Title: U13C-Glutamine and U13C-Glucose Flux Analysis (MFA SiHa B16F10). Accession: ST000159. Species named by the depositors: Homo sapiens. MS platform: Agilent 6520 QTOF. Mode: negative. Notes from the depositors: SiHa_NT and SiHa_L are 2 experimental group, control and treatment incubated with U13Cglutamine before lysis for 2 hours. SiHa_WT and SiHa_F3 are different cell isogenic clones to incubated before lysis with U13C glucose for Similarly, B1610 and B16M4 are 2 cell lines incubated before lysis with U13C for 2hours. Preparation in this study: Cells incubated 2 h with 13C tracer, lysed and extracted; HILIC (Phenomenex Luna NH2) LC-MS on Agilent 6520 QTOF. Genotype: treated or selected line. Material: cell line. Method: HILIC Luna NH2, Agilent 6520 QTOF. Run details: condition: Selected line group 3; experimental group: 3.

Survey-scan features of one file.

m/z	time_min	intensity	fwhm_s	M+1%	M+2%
486.969	27.14	1.1e3	15	-	-
171.138	27.14	1.1e3	25	-	-
349.026	27.15	3.0e3	17	-	-
685.376	27.15	1.3e3	14	-	-
406.246	27.15	1.2e3	24	-	-
623.366	27.15	1.1e3	30	-	-
193.058	27.17	1.4e3	28	-	-
645.359	27.17	1.2e3	34	-	-
444.972	27.17	1.1e3	35	-	-
315.255	27.17	1.1e3	19	-	-
501.665	27.19	3.1e3	20	36	-
427.002	27.19	2.5e3	19	40	-
380.973	27.19	1.6e3	21	-	-
235.112	27.19	1.3e3	56	-	-
418.252	27.19	1.2e3	10	-	-
450.286	27.19	1.2e3	32	-	-
435.275	27.19	1.2e3	47	-	-
501.173	27.19	1.1e3	10	-	-
433.293	27.20	3.1e3	58	-	-
416.269	27.20	3.0e3	68	-	-
459.307	27.20	2.3e3	70	-	-
432.264	27.20	2.3e3	79	-	-
199.171	27.20	1.5e3	26	-	-
463.276	27.20	1.4e3	19	-	-
673.367	27.20	1.2e3	11	-	-
349.023	27.22	3.5e3	15	-	-
325.031	27.22	2.2e3	15	-	-
461.291	27.22	2.2e3	54	-	-
192.070	27.22	2.1e3	121	-	-
445.289	27.22	1.2e3	8	-	-
504.674	27.22	1.1e3	17	-	-
517.682	27.22	1.1e3	9	-	-
349.075	27.24	3.6e3	17	-	-
273.103	27.24	3.2e3	19	-	-
192.905	27.24	2.0e3	28	-	-
699.389	27.24	1.9e3	41	-	-
168.965	27.24	1.7e3	54	-	-
261.128	27.24	1.7e3	95	-	-
325.034	27.24	1.6e3	15	-	-
404.232	27.24	1.5e3	92	-	-
489.285	27.24	1.3e3	15	-	-
465.285	27.24	1.2e3	9	-	-
449.290	27.25	2.6e3	53	-	-
257.928	27.25	1.9e3	7	-	-
516.180	27.25	1.5e3	20	99	-
304.170	27.25	1.5e3	75	-	-
415.876	27.25	1.1e3	10	-	-
195.028	27.27	1.7e3	16	-	-
502.175	27.27	1.6e3	14	-	-
448.266	27.27	1.4e3	99	-	-
217.104	27.27	1.4e3	20	-	-
617.355	27.27	1.3e3	25	-	-
518.184	27.27	1.1e3	16	-	-
327.031	27.27	1.1e3	13	-	-
475.303	27.29	2.4e3	77	-	-
288.913	27.29	1.6e3	21	-	-
494.966	27.29	1.4e3	33	-	-
323.192	27.29	1.3e3	4	-	-
515.679	27.30	3.0e3	21	51	-
515.178	27.30	2.5e3	24	-	-
146.029	27.30	2.0e3	163	-	-
176.935	27.30	1.1e3	30	-	-
295.160	27.30	1.1e3	12	-	-
517.180	27.32	1.7e3	20	-	-
276.884	27.32	1.7e3	11	-	-
346.120	27.32	1.6e3	8	-	-
196.996	27.32	1.5e3	44	-	-
291.096	27.32	1.4e3	10	-	-
517.091	27.32	1.3e3	19	-	-
430.972	27.32	1.3e3	24	-	-
318.152	27.32	1.3e3	20	-	-
519.326	27.32	1.2e3	8	-	-
279.162	27.32	1.1e3	4	-	-
439.115	27.34	2.5e3	19	-	-
359.121	27.34	1.3e3	5	-	-
494.298	27.34	1.1e3	27	-	-
463.275	27.35	1.4e3	5	-	-
581.364	27.35	1.4e3	42	-	-
390.250	27.35	1.3e3	48	-	-
208.072	27.37	2.0e3	44	-	-
297.154	27.37	1.8e3	26	-	-
361.190	27.37	1.4e3	30	-	-
423.041	27.37	1.3e3	15	-	-
255.234	27.39	4.1e3	19	-	-
217.101	27.39	1.1e3	71	-	-
447.275	27.40	2.3e3	81	-	-
193.056	27.40	1.7e3	31	-	-
735.365	27.40	1.2e3	14	-	-
418.252	27.40	1.1e3	15	-	-
287.099	27.42	2.9e3	19	-	-
275.881	27.42	1.4e3	5	-	-
492.804	27.45	1.1e3	16	-	-
228.203	27.47	1.7e3	9	-	-
983.008	27.47	1.3e3	7	-	-
492.797	27.47	1.2e3	10	-	-
253.021	27.52	3.0e3	194	-	-
463.280	27.52	1.3e3	4	-	-
291.099	27.52	1.2e3	8	-	-
272.100	27.57	1.2e3	36	-	-
263.104	27.57	1.1e3	8	-	-
